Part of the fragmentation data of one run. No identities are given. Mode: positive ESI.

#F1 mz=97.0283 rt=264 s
Peak m/z,RelativeIntensity
79.0092,999

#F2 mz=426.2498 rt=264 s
Peak m/z,RelativeIntensity
103.0754,300
191.1252,295
232.1304,177
282.1806,179
290.8952,190
323.8509,175
335.2123,186
409.9016,238
424.2893,192
426.2513,999

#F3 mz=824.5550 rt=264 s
Peak m/z,RelativeIntensity
177.1690,60
435.3292,72
453.3366,999
454.3426,319
471.3436,112
647.3723,152
648.3840,87
655.7576,80
822.0103,71
824.5536,251

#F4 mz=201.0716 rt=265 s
Peak m/z,RelativeIntensity
115.9790,31
201.0721,999

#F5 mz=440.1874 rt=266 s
Peak m/z,RelativeIntensity
124.9894,323
166.0862,282
205.0029,340
214.9860,409
241.0037,336
358.2547,330
380.8448,285
391.0193,333
431.1738,906
440.1891,999

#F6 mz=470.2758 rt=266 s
Peak m/z,RelativeIntensity
103.0748,174
117.0903,141
147.0996,221
165.1211,118
226.2204,209
246.1411,117
337.0995,123
467.2870,158
468.3090,264
470.2786,999

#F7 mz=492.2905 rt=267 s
Peak m/z,RelativeIntensity
103.0784,133
147.1042,108
270.8761,99
275.1747,102
322.3636,121
466.2797,100
479.9278,118
489.7760,120
489.8177,100
492.2881,999

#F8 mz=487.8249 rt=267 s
Peak m/z,RelativeIntensity
89.0598,311
103.0777,974
104.0794,577
117.0899,999
147.1069,404
297.1840,376
349.3551,351
365.3043,392
446.8784,314
486.2873,305

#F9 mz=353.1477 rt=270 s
Peak m/z,RelativeIntensity
191.0549,418
219.0533,813
229.0948,186
237.0628,999
276.8655,137
307.1446,341
331.2102,133
336.9778,160
338.8978,145
341.9177,135

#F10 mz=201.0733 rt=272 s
Peak m/z,RelativeIntensity
116.0714,179
159.9634,80
174.9682,116
181.9855,116
182.9872,186
183.1237,177
184.9670,103
184.9804,141
187.9712,123
201.0731,999

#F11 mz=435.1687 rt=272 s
Peak m/z,RelativeIntensity
103.0751,358
103.0930,403
157.0885,875
197.1323,449
231.1649,371
247.0861,454
266.2460,339
301.0768,999
309.8893,660
418.3391,445

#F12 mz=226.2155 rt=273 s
Peak m/z,RelativeIntensity
100.1192,79
128.9830,79
148.9465,78
157.0828,80
163.0926,70
191.0568,71
195.1022,75
206.9759,142
209.0670,133
226.2176,999

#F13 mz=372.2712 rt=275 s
Peak m/z,RelativeIntensity
128.1043,250
155.0707,244
157.0845,999
159.0664,225
176.9356,262
202.1118,324
246.1379,274
338.9235,351
349.9919,355
353.1586,228

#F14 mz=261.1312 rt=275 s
Peak m/z,RelativeIntensity
106.0866,148
107.0900,20
155.1381,14
184.0937,17
198.1849,999
198.2184,27
199.1870,130
200.1885,40
237.0621,16
261.1335,192

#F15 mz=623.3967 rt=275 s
Peak m/z,RelativeIntensity
133.0892,22
177.1132,40
233.0751,27
364.0449,27
493.8169,26
535.3255,28
539.9973,28
604.9053,26
621.4572,24
623.3973,999

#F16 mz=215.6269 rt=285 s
Peak m/z,RelativeIntensity
100.9876,358
151.0858,91
157.0828,490
180.1738,999
181.0346,358
181.1727,338
189.0390,338
198.1944,262
207.0540,505
209.9120,76

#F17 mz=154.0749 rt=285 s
Peak m/z,RelativeIntensity
95.0603,267
121.0265,452
154.0753,999

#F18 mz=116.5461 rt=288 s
Peak m/z,RelativeIntensity
90.4885,604
105.6125,62
105.7630,152
105.9118,109
106.5001,999
106.5471,485
114.0432,709
114.2318,105

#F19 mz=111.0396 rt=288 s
Peak m/z,RelativeIntensity
88.0236,320
88.2800,50
90.5258,999
98.5124,718
99.5322,276
108.5421,329

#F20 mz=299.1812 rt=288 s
Peak m/z,RelativeIntensity
157.0833,274
158.0908,102
193.9501,108
199.0939,999
202.1030,69
233.0679,70
261.9118,86
281.1723,193
282.1752,92
299.1818,468

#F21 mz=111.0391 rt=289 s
Peak m/z,RelativeIntensity
87.5064,218
90.5242,261
98.5130,218
98.7168,53
98.9376,143
99.5323,999
100.9671,39
108.5335,433

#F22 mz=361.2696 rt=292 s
Peak m/z,RelativeIntensity
203.0588,18
212.2348,39
226.1842,23
226.2166,999
227.2207,120
243.0559,24
317.8832,18
339.4001,19
359.2997,23
361.2681,102

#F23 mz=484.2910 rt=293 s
Peak m/z,RelativeIntensity
101.0609,99
103.0771,222
117.0880,99
131.1039,76
133.0883,114
177.1131,113
191.1372,93
403.2303,87
481.2855,102
484.2930,999

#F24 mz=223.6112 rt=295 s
Peak m/z,RelativeIntensity
121.0230,209
149.0231,838
152.9456,180
177.0530,999
177.0758,224
181.0609,195
197.0779,274
206.9754,226
208.1245,274
216.1104,258

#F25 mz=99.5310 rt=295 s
Peak m/z,RelativeIntensity
79.0183,397
88.0234,999
97.0083,196
97.0283,367

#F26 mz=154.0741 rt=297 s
Peak m/z,RelativeIntensity
87.0264,185
96.1307,256
105.0390,205
109.0655,137
114.0433,800
121.0267,258
133.0162,154
134.0611,330
154.0755,999

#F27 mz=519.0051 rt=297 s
Peak m/z,RelativeIntensity
95.0097,226
103.0713,124
147.1006,171
233.1154,159
323.2077,115
431.8585,124
480.4559,128
498.4850,262
507.4996,999
511.0123,121

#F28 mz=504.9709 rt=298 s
Peak m/z,RelativeIntensity
117.0938,948
321.9287,827
322.0018,834
329.9748,999
370.8789,920
371.4360,776
381.8510,769
409.9872,912
426.9135,877
467.8749,827

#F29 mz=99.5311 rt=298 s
Peak m/z,RelativeIntensity
82.0124,265
88.0232,999
90.9476,165
96.0075,218
97.0278,380
98.0295,160

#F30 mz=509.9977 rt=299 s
Peak m/z,RelativeIntensity
227.2008,250
283.9754,245
386.4757,259
395.4872,283
451.4869,359
473.7844,261
498.4914,999
507.5023,843
508.0118,497
508.3794,397

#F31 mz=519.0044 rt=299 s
Peak m/z,RelativeIntensity
157.0824,376
320.9049,342
367.4367,239
417.8245,247
427.9790,247
439.8165,279
498.4918,620
506.8880,269
507.5020,999
507.9996,227

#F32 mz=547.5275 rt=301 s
Peak m/z,RelativeIntensity
117.0609,303
211.0674,306
317.3404,449
334.4096,317
413.2728,320
456.3026,397
492.7879,310
545.0034,359
545.3701,331
547.5297,999

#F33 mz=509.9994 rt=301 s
Peak m/z,RelativeIntensity
133.0855,219
227.2013,251
229.9207,308
384.3493,217
463.2179,195
490.2811,183
498.4903,679
507.4983,999
507.9999,247
508.3838,679

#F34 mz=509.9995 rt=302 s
Peak m/z,RelativeIntensity
103.0759,303
117.0907,280
191.1358,156
227.2019,206
236.9727,178
300.9170,162
451.4843,183
498.4825,335
507.4951,999
507.9894,215

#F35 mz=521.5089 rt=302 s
Peak m/z,RelativeIntensity
103.0770,435
133.0887,414
147.1046,527
161.1191,279
341.2154,445
498.4933,685
499.0001,371
507.4980,999
507.9992,560
518.9737,285

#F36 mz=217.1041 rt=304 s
Peak m/z,RelativeIntensity
154.1172,117
157.0830,170
161.0327,102
173.0503,94
174.9751,62
193.9599,62
195.9758,53
209.0681,91
217.1059,999

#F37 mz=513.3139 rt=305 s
Peak m/z,RelativeIntensity
103.0763,160
131.1066,41
133.0860,76
147.1030,109
175.1339,42
209.1286,39
510.8066,50
510.8368,72
511.3145,50
513.3142,999

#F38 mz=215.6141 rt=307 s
Peak m/z,RelativeIntensity
119.9748,505
157.0939,581
159.9884,343
171.0073,407
174.1022,668
189.0193,395
193.8407,616
195.0982,854
204.1066,999
207.0269,459

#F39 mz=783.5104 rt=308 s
Peak m/z,RelativeIntensity
207.0606,16
230.9335,17
342.8167,16
480.2414,18
529.8424,19
588.2588,16
611.7570,18
647.9017,17
779.5545,17
783.5087,999

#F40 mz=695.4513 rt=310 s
Peak m/z,RelativeIntensity
103.0729,28
157.0804,32
177.1137,29
282.2008,30
309.9238,29
524.7801,26
538.9826,28
593.8863,34
693.4186,36
695.4539,999

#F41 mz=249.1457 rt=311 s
Peak m/z,RelativeIntensity
107.1008,769
118.9914,761
135.0796,999
169.1398,589
182.9357,833
184.0810,79
185.0091,316
193.0859,812

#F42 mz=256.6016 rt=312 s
Peak m/z,RelativeIntensity
107.0838,243
110.9763,196
135.0808,204
144.0455,202
178.0500,201
238.9455,202
239.1478,269
245.0948,999
254.0960,691
255.0992,385

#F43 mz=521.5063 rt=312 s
Peak m/z,RelativeIntensity
101.0595,338
103.0755,300
117.0951,322
135.0647,173
177.1110,335
191.1267,280
321.9420,181
451.9939,175
498.4889,387
507.5001,999

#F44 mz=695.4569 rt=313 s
Peak m/z,RelativeIntensity
103.0746,159
117.0919,69
147.1058,83
161.1160,81
185.1221,55
191.1231,56
400.3595,61
602.0968,60
693.4114,81
695.4540,999

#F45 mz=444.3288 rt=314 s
Peak m/z,RelativeIntensity
157.0827,999
158.0906,149
192.1317,40
310.2344,647
311.2355,146
339.1487,36
436.8940,44
441.2487,72
442.3050,38
442.3995,44

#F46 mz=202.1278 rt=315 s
Peak m/z,RelativeIntensity
162.0438,601
173.9555,724
180.0554,948
183.1755,663
186.0207,999

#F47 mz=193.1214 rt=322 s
Peak m/z,RelativeIntensity
137.0419,999
138.9366,689
158.9681,495
172.8696,184
182.1922,921
186.1752,679

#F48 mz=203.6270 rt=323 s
Peak m/z,RelativeIntensity
117.0361,128
152.1333,102
182.9343,572
186.1170,999
195.1326,588
198.0647,240

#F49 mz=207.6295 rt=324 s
Peak m/z,RelativeIntensity
105.0329,999
134.9411,298
145.0157,358
168.0176,322
181.0385,466
187.1020,442
191.0964,291
197.0108,894
199.0480,256
204.0511,417

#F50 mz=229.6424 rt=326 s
Peak m/z,RelativeIntensity
145.0138,194
163.0258,206
173.0493,140
189.0396,232
207.0564,364
208.2056,999
209.2107,174
217.1350,202
226.2215,314
227.2254,178

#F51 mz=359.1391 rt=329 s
Peak m/z,RelativeIntensity
120.9234,80
190.9521,317
243.1590,89
262.9137,84
270.9111,94
323.1113,88
324.1180,98
341.1284,999
342.1346,248
359.1404,614

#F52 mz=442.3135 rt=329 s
Peak m/z,RelativeIntensity
85.1005,126
117.0918,122
157.0890,113
199.0936,139
202.1040,158
209.0714,115
311.1285,133
378.8697,122
425.0203,133
442.3116,999

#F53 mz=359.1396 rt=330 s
Peak m/z,RelativeIntensity
189.0767,743
190.9508,901
236.8982,871
247.1237,661
281.9298,984
305.1053,999
328.8864,683
343.0703,661
349.2124,691
357.1903,766

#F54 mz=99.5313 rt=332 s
Peak m/z,RelativeIntensity
79.0198,293
88.0220,999
96.0051,185
96.8825,35
97.0287,79
97.0959,35

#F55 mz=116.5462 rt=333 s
Peak m/z,RelativeIntensity
77.0566,949
105.0421,815
107.5190,831
116.5488,999

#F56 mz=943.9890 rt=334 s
Peak m/z,RelativeIntensity
391.1494,80
554.6666,49
622.7474,58
672.7369,72
768.8815,53
771.1133,51
787.5381,73
810.9461,56
833.5972,63
943.9939,999

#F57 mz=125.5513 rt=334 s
Peak m/z,RelativeIntensity
107.0657,836
120.2993,184
125.5549,999

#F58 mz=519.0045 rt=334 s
Peak m/z,RelativeIntensity
103.0766,430
117.0887,479
133.0847,445
181.0770,300
246.9557,298
377.4657,484
498.4898,786
507.4904,999
508.0078,579
516.4944,347

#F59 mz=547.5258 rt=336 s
Peak m/z,RelativeIntensity
87.0818,434
117.0873,999
247.0469,446
255.8723,407
260.9127,497
268.1602,411
323.2033,505
341.9416,592
345.9444,411
414.2607,478

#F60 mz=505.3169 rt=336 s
Peak m/z,RelativeIntensity
117.0904,232
253.1611,109
261.1035,106
318.9946,109
335.1826,110
373.2158,108
470.8221,122
471.3146,119
497.3460,112
505.3155,999

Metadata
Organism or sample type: Homo sapiens
MS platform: maXis
Clinical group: healthy
Method: C18 reverse phase, ESI positive, maXis
Material: facial skin swab
Extract: ethanol-water 1:1
Dataset: Shiseido skin samples
